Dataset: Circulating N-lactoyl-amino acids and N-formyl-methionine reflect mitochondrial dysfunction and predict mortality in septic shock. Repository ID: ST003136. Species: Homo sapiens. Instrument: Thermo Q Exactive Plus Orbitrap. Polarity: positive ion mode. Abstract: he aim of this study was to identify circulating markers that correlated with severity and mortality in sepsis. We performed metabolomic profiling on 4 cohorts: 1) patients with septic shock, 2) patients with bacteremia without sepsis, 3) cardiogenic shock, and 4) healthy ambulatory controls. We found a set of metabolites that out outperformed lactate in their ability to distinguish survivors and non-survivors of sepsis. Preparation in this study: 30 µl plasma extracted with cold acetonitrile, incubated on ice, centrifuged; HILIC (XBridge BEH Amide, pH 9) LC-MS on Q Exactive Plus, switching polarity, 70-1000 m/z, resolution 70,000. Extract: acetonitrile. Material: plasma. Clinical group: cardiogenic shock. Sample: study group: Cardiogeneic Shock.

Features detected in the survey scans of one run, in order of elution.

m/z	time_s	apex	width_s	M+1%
664.996	373	2.6e5	6	-
756.958	373	2.4e5	5	-
657.414	373	2.4e5	17	-
786.985	373	2.1e5	15	-
108.249	373	1.9e5	6	-
776.990	373	1.8e5	8	-
520.944	373	1.6e5	16	-
96.329	373	1.5e5	6	-
228.984	373	1.4e5	11	-
662.474	374	9.4e5	9	-
972.944	374	7.6e5	20	-
674.455	374	7.6e5	9	-
551.451	374	6.5e5	11	35
820.920	374	5.9e5	10	-
838.462	374	5.3e5	8	-
902.922	374	5.1e5	24	-
914.902	374	4.1e5	20	-
706.932	374	3.1e5	10	-
766.927	374	2.2e5	9	-
524.952	374	2.1e5	15	-
123.003	374	2.0e5	7	-
668.893	376	1.2e6	16	-
832.900	376	1.1e6	20	30
656.913	376	1.0e6	13	-
750.896	376	9.6e5	22	-
520.919	376	8.5e5	20	-
861.920	376	6.9e5	9	-
646.912	376	5.9e5	20	-
504.888	376	5.5e5	18	-
627.892	376	4.9e5	18	-
810.916	376	4.9e5	10	-
278.944	376	4.8e5	32	-
294.938	376	4.4e5	22	-
460.924	376	4.3e5	18	-
439.924	376	4.2e5	3	-
269.049	376	3.6e5	13	-
624.929	376	3.5e5	21	-
564.909	376	3.1e5	18	-
824.970	376	3.0e5	28	-
856.861	376	2.5e5	15	-
897.862	376	2.2e5	8	-
870.937	376	2.1e5	9	-
788.935	376	2.1e5	16	-
449.982	376	1.7e5	8	-
422.885	377	9.2e5	5	-
225.034	377	8.8e5	6	-
356.913	377	5.0e5	7	-
340.882	377	4.4e5	5	-
285.055	377	3.6e5	3	-
400.903	377	2.9e5	21	-
378.921	377	2.6e5	21	-
463.016	378	1.2e6	3	24
195.110	378	7.4e5	6	-
140.068	378	6.3e5	6	-
136.048	378	5.6e5	6	-
318.900	378	5.6e5	6	-
112.087	378	5.4e5	5	-
503.008	378	5.1e5	5	-
545.019	378	4.9e5	3	-
568.980	378	3.3e5	3	-
296.918	378	2.5e5	7	-
166.084	378	2.2e5	8	-
263.111	379	1.1e6	5	-
173.128	379	8.7e5	9	-
464.995	379	8.2e5	5	-
443.013	379	7.3e5	5	20
244.079	379	7.3e5	5	-
486.977	379	6.6e5	5	-
539.094	379	5.2e5	4	30
441.034	379	4.9e5	5	-
151.048	379	2.9e5	6	-
779.029	379	1.5e5	5	-
239.136	379	1.2e5	8	-
247.004	379	7.2e4	7	-
276.144	379	6.7e4	10	-
306.155	379	5.9e4	6	-
381.079	380	1.1e6	7	13
673.090	380	1.0e6	5	48
695.072	380	8.0e5	5	47
717.054	380	6.5e5	5	47
171.090	380	4.3e5	13	11
739.036	380	3.7e5	6	56
126.103	380	3.7e5	12	-
155.043	380	3.6e5	6	-
143.118	380	3.5e5	7	-
353.023	380	3.4e5	7	-
288.119	380	3.1e5	8	-
95.060	380	3.1e5	14	-
375.005	380	2.9e5	7	-
262.081	380	2.5e5	5	-
96.068	380	2.5e5	13	-
331.111	380	1.9e5	5	-
148.097	380	1.9e5	10	-
396.987	380	1.7e5	7	-
209.073	380	1.6e5	6	-
109.060	380	1.4e5	20	-
152.032	380	1.4e5	7	-
78.765	380	1.1e5	5	-
271.077	380	9.7e4	6	-
197.053	380	9.3e4	6	-
367.991	380	8.9e4	7	-
343.124	380	8.6e4	6	-
136.076	380	8.2e4	20	-
320.181	380	8.0e4	6	-
289.071	380	7.4e4	7	-
261.077	380	7.2e4	5	-
355.020	380	7.2e4	5	-
344.134	380	7.1e4	6	-
142.035	380	6.3e4	6	-
159.076	381	9.0e5	8	-
217.155	381	6.3e5	8	11
159.113	381	3.9e5	8	-
318.129	381	3.5e5	8	-
165.051	381	3.2e5	10	-
102.055	381	2.0e5	17	-
229.154	381	1.9e5	22	-
260.074	381	1.7e5	5	-
367.121	381	1.7e5	8	-
227.064	381	1.1e5	5	-
271.090	381	1.1e5	6	-
285.069	381	9.6e4	5	-
263.056	381	7.2e4	7	-
312.068	381	7.1e4	4	-
82.052	381	7.0e4	12	-
124.024	381	6.4e4	7	-
360.137	381	5.7e4	5	-
131.081	383	4.8e5	20	-
376.142	383	4.4e5	10	-
332.145	383	4.1e5	22	-
187.071	383	3.8e5	7	-
185.032	383	1.4e5	11	-
278.123	383	8.6e4	5	-
206.113	383	8.2e4	6	-
379.149	383	8.0e4	7	-
255.145	383	7.9e4	6	-
249.119	383	7.7e4	6	-
129.066	384	8.1e5	22	-
116.071	384	6.7e5	13	-
146.118	384	5.3e5	19	-
392.116	384	1.9e5	9	-
214.059	384	1.7e5	11	-
93.065	384	1.6e5	22	-
264.090	384	1.3e5	11	-
263.123	384	1.3e5	10	-
108.056	384	1.1e5	20	-
430.161	384	8.7e4	12	-
395.116	384	8.0e4	9	-
93.045	384	6.9e4	12	-
195.088	384	6.0e4	19	-
138.066	384	6.0e4	19	-
288.087	384	6.0e4	12	-
170.116	384	5.9e4	6	-
501.198	384	5.8e4	6	-
393.119	385	1.3e6	10	-
171.169	385	1.0e6	24	-
124.087	385	6.6e5	24	-
129.139	385	5.0e5	10	8
204.123	385	4.3e5	26	-
125.071	385	3.5e5	24	-
194.033	385	2.8e5	9	-
170.085	385	2.2e5	10	-
205.082	385	2.2e5	28	-
76.076	385	2.0e5	24	-
157.074	385	1.6e5	13	-
349.171	385	1.3e5	6	-
81.045	385	1.3e5	74	-
359.124	385	1.3e5	12	-
122.071	385	1.3e5	19	-
180.897	385	1.2e5	5	-
190.118	385	1.1e5	8	-
158.916	385	9.8e4	5	-
153.158	385	9.3e4	20	-
246.079	385	8.9e4	10	-
257.074	386	3.0e5	13	11
170.086	386	1.8e5	5	-
232.129	386	1.4e5	7	-
257.062	386	1.2e5	9	-
279.056	386	1.2e5	6	-
304.150	386	1.0e5	7	-
245.113	386	7.3e4	6	-
301.038	386	7.1e4	5	-
99.066	386	6.9e4	22	-
266.123	386	6.4e4	16	-
275.100	386	6.1e4	5	-
380.875	386	5.7e4	5	-
349.110	387	3.0e5	6	15
250.892	387	1.2e5	7	-
365.084	387	1.2e5	5	-
399.127	387	7.0e4	7	-
191.066	389	3.6e5	11	-
213.048	389	8.8e4	10	-
175.119	389	5.5e4	6	-
144.102	390	3.0e5	23	9
246.923	390	2.7e5	4	-
204.913	390	2.7e5	6	-
299.135	390	2.2e5	7	-
368.002	390	9.1e4	5	-
229.130	390	8.9e4	13	-
86.096	390	8.9e4	23	-
259.140	390	8.3e4	5	-
